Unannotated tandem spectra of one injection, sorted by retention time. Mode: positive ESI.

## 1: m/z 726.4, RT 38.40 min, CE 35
# m/z, Abundance (%)
209.6, 7
291.5, 13
334.4, 8
339.2, 6
383.2, 10
384.1, 19
421.4, 12
450.9, 6
473.2, 9
493.3, 6
506.3, 14
519.5, 6
526.1, 6
550.9, 4
573.6, 9
595.8, 19
596.9, 7
608.3, 20
609.4, 100
610.0, 11
612.4, 7
624.0, 10
661.4, 20
670.0, 4
685.6, 29
696.8, 21
707.1, 15
708.3, 13

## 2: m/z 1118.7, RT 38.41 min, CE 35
# m/z, Abundance (%)
494.4, 32
650.3, 27
794.3, 30
977.5, 100
1000.7, 40

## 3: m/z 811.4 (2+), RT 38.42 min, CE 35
# m/z, Abundance (%)
308.1, 3
665.8, 5
666.5, 14
680.2, 53
681.0, 13
722.8, 11
723.5, 4
727.7, 2
728.5, 5
736.7, 100
737.5, 30
780.4, 2
788.2, 18
789.0, 5
793.0, 5
793.9, 5
802.3, 2
994.5, 4
995.4, 3
1065.5, 6
1066.4, 6
1164.5, 10
1165.6, 17
1166.6, 4
1221.6, 4
1222.6, 6
1223.5, 2
1359.6, 2

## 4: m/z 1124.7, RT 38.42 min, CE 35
# m/z, Abundance (%)
863.4, 2
994.6, 3
995.7, 7
1038.7, 4
1065.6, 60
1066.6, 100
1096.7, 3
1105.6, 11
1106.6, 26

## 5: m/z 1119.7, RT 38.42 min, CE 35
# m/z, Abundance (%)
431.4, 15
609.1, 28
613.8, 30
678.1, 100
722.4, 31
800.3, 84
978.8, 47
1008.5, 75
1009.3, 22
1058.9, 66

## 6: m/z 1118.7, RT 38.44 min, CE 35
# m/z, Abundance (%)
339.3, 14
665.5, 67
666.3, 95
864.5, 15
990.6, 42
1100.5, 70
1114.3, 100

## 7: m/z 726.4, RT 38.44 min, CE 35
# m/z, Abundance (%)
220.2, 6
222.0, 13
305.4, 4
317.1, 19
369.1, 9
429.3, 8
444.7, 12
509.3, 24
516.3, 4
523.5, 13
534.2, 12
541.5, 11
564.4, 6
580.4, 7
595.4, 19
608.5, 100
609.4, 36
614.4, 7
618.4, 7
652.0, 8
667.6, 17
678.9, 47
685.2, 23
690.2, 6
702.9, 4
707.6, 5
708.5, 23
711.7, 9

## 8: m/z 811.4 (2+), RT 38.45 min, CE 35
# m/z, Abundance (%)
665.9, 6
666.6, 8
680.1, 46
681.1, 8
722.7, 11
723.6, 3
727.7, 3
728.6, 3
736.6, 100
737.5, 15
787.8, 8
788.5, 15
793.2, 6
794.0, 4
801.6, 4
994.4, 3
995.5, 3
1065.5, 6
1066.5, 4
1067.6, 2
1164.5, 15
1165.6, 10
1166.5, 3
1221.6, 6
1222.6, 4

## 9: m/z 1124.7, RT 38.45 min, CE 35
# m/z, Abundance (%)
864.6, 2
994.7, 4
995.7, 8
1038.7, 4
1065.6, 54
1066.6, 100
1096.6, 4
1105.8, 15
1106.7, 25

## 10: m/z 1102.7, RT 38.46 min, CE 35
# m/z, Abundance (%)
339.1, 6
357.4, 3
372.2, 3
391.3, 3
485.3, 20
486.2, 19
504.3, 4
514.2, 5
536.3, 4
607.4, 8
608.4, 4
647.3, 27
648.2, 16
665.2, 100
666.3, 40
746.4, 3
891.3, 5
892.4, 13
970.5, 5
971.6, 6
988.5, 3
989.6, 4
1043.5, 12
1044.5, 20
1073.4, 2
1074.5, 3
1083.5, 20
1084.6, 34

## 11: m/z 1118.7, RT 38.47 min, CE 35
# m/z, Abundance (%)
588.5, 51
610.4, 57
795.5, 51
955.6, 100

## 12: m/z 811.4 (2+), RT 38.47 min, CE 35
# m/z, Abundance (%)
308.2, 2
666.2, 14
680.1, 48
681.0, 6
722.5, 5
723.2, 8
727.8, 5
736.6, 100
737.5, 17
787.9, 9
788.6, 12
792.7, 2
793.7, 5
794.5, 3
801.7, 4
994.4, 3
995.5, 2
1065.4, 6
1066.5, 5
1164.5, 14
1165.5, 11
1166.7, 3
1221.6, 7
1222.7, 5

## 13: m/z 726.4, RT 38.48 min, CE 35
# m/z, Abundance (%)
275.2, 7
310.7, 7
334.3, 10
368.0, 5
369.3, 14
431.0, 6
437.3, 9
460.1, 19
465.4, 11
481.9, 11
546.7, 9
552.1, 5
553.3, 11
554.2, 5
569.0, 13
599.7, 6
608.5, 61
609.3, 100
639.2, 6
651.8, 7
654.8, 5
676.8, 5
685.4, 51
690.4, 14
703.1, 20
707.5, 32
709.5, 13
716.4, 4

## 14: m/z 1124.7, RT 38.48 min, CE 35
# m/z, Abundance (%)
864.6, 2
994.6, 7
995.6, 7
1037.7, 3
1038.7, 4
1065.7, 87
1066.6, 100
1095.5, 4
1096.7, 4
1105.6, 21
1106.7, 26

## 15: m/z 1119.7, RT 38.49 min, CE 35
# m/z, Abundance (%)
538.6, 26
668.5, 23
777.4, 20
901.1, 18
910.2, 17
913.6, 31
1059.9, 56
1060.9, 30
1061.7, 100
1076.9, 85
1101.9, 41

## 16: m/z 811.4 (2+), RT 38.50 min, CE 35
# m/z, Abundance (%)
308.3, 4
665.8, 5
666.5, 12
680.2, 59
681.0, 18
722.7, 17
723.6, 4
728.0, 6
736.7, 100
737.5, 33
788.2, 23
789.1, 6
793.2, 6
793.9, 5
801.8, 7
802.4, 3
994.4, 4
995.4, 2
1065.5, 8
1066.5, 8
1164.5, 14
1165.6, 16
1166.5, 6
1221.6, 5
1222.6, 8
1223.7, 3

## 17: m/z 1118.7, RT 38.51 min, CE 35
# m/z, Abundance (%)
486.4, 51
648.4, 91
949.1, 28
985.7, 25
1044.2, 100
1090.3, 35
1101.5, 23

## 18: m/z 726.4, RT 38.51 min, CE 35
# m/z, Abundance (%)
205.8, 5
206.4, 41
251.0, 7
309.1, 5
371.4, 4
414.1, 7
461.9, 8
469.3, 5
474.2, 7
515.2, 5
546.1, 11
560.2, 11
566.4, 5
594.5, 8
596.1, 3
608.4, 33
609.4, 100
627.4, 4
637.6, 5
679.4, 5
685.2, 26
698.3, 7
703.1, 4
703.9, 7
707.4, 14
708.8, 19
718.7, 7
726.4, 12

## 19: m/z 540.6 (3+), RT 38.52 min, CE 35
# m/z, Abundance (%)
195.2, 9
262.2, 4
291.1, 6
300.7, 4
332.4, 5
345.3, 8
407.2, 4
481.2, 5
491.2, 16
495.3, 6
496.6, 14
506.3, 7
508.1, 2
509.5, 18
511.4, 5
513.3, 5
522.2, 4
524.8, 4
526.9, 9
679.9, 6
728.0, 5
736.5, 100
1221.8, 3

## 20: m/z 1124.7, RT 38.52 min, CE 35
# m/z, Abundance (%)
864.6, 2
994.6, 4
995.6, 6
1038.6, 3
1065.6, 43
1066.6, 100
1096.8, 4
1105.7, 8
1106.7, 25

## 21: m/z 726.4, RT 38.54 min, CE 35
# m/z, Abundance (%)
220.3, 6
265.2, 6
273.9, 5
283.9, 3
351.0, 3
359.5, 6
362.5, 10
421.5, 3
458.1, 3
459.4, 3
470.2, 3
501.2, 4
528.5, 16
561.4, 5
595.7, 3
608.3, 19
609.2, 100
609.8, 3
613.4, 4
627.4, 3
628.3, 3
680.1, 5
685.4, 19
698.3, 6
703.3, 12
704.6, 5
707.7, 21
708.4, 10

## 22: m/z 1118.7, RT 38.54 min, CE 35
# m/z, Abundance (%)
638.8, 24
679.7, 34
737.8, 76
739.1, 32
852.5, 45
894.6, 45
1026.4, 11
1092.0, 8
1100.6, 100

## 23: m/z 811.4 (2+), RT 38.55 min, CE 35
# m/z, Abundance (%)
538.4, 3
666.2, 18
667.1, 4
671.5, 3
680.1, 56
680.9, 11
722.4, 5
723.2, 11
727.7, 4
728.4, 3
736.3, 35
737.0, 100
737.9, 4
780.5, 3
788.2, 18
789.0, 5
793.7, 9
801.8, 5
994.5, 3
995.5, 3
1065.5, 8
1066.5, 8
1164.6, 11
1165.6, 19
1166.6, 5
1221.6, 4
1222.6, 8
1223.5, 3

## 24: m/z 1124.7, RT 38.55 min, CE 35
# m/z, Abundance (%)
863.5, 3
994.6, 8
995.6, 6
1037.6, 3
1038.6, 4
1065.6, 100
1066.6, 96
1095.6, 4
1096.7, 3
1105.7, 21
1106.6, 24

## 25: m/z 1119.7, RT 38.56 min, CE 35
# m/z, Abundance (%)
393.8, 19
574.8, 25
682.4, 29
780.3, 35
794.9, 9
821.4, 18
880.7, 40
931.6, 7
957.5, 40
1055.6, 100
1090.9, 29
1101.4, 62

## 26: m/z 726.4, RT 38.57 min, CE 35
# m/z, Abundance (%)
219.8, 9
222.1, 9
261.3, 12
279.3, 8
340.1, 6
408.3, 4
431.1, 3
452.8, 8
478.3, 2
484.3, 3
488.5, 2
503.1, 17
515.3, 3
544.9, 4
589.6, 2
590.6, 5
598.1, 4
608.4, 17
609.3, 100
628.7, 14
654.4, 9
661.5, 18
669.0, 5
685.3, 50
690.2, 24
702.8, 7
707.4, 25
709.5, 2

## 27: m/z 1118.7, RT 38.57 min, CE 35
# m/z, Abundance (%)
448.4, 44
499.3, 12
667.6, 21
762.6, 72
827.6, 72
938.1, 33
956.3, 34
1038.7, 39
1082.2, 8
1086.4, 26
1091.5, 72
1100.3, 30
1101.3, 100

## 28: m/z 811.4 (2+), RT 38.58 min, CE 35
# m/z, Abundance (%)
308.2, 2
439.2, 2
456.3, 3
666.1, 13
667.0, 4
679.9, 23
680.5, 36
722.7, 9
723.4, 4
727.7, 4
728.5, 2
736.6, 100
737.4, 17
788.1, 16
789.0, 4
793.7, 9
801.8, 5
994.4, 3
995.5, 3
1065.5, 5
1066.6, 6
1164.5, 15
1165.6, 12
1166.6, 3
1221.6, 5
1222.5, 5
1223.5, 2

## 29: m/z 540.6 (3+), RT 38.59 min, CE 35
# m/z, Abundance (%)
195.1, 96
207.3, 42
208.1, 30
261.0, 58
274.8, 28
276.1, 37
327.4, 100
379.0, 24
397.0, 34
434.5, 13
450.4, 20
455.1, 27
457.0, 22
470.5, 61
484.3, 75
493.1, 61
499.5, 82
608.3, 54
680.1, 20
736.2, 88
828.5, 36

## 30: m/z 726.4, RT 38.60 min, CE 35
# m/z, Abundance (%)
220.3, 9
240.9, 8
303.1, 8
399.0, 9
401.5, 9
458.2, 12
472.0, 11
474.7, 7
554.9, 7
587.2, 9
608.2, 37
609.2, 98
611.5, 19
623.7, 10
631.5, 9
640.3, 18
646.0, 14
648.2, 19
652.3, 11
656.3, 14
657.7, 13
666.8, 10
685.4, 100
688.7, 20
690.1, 8
694.1, 9
707.2, 16
708.2, 14

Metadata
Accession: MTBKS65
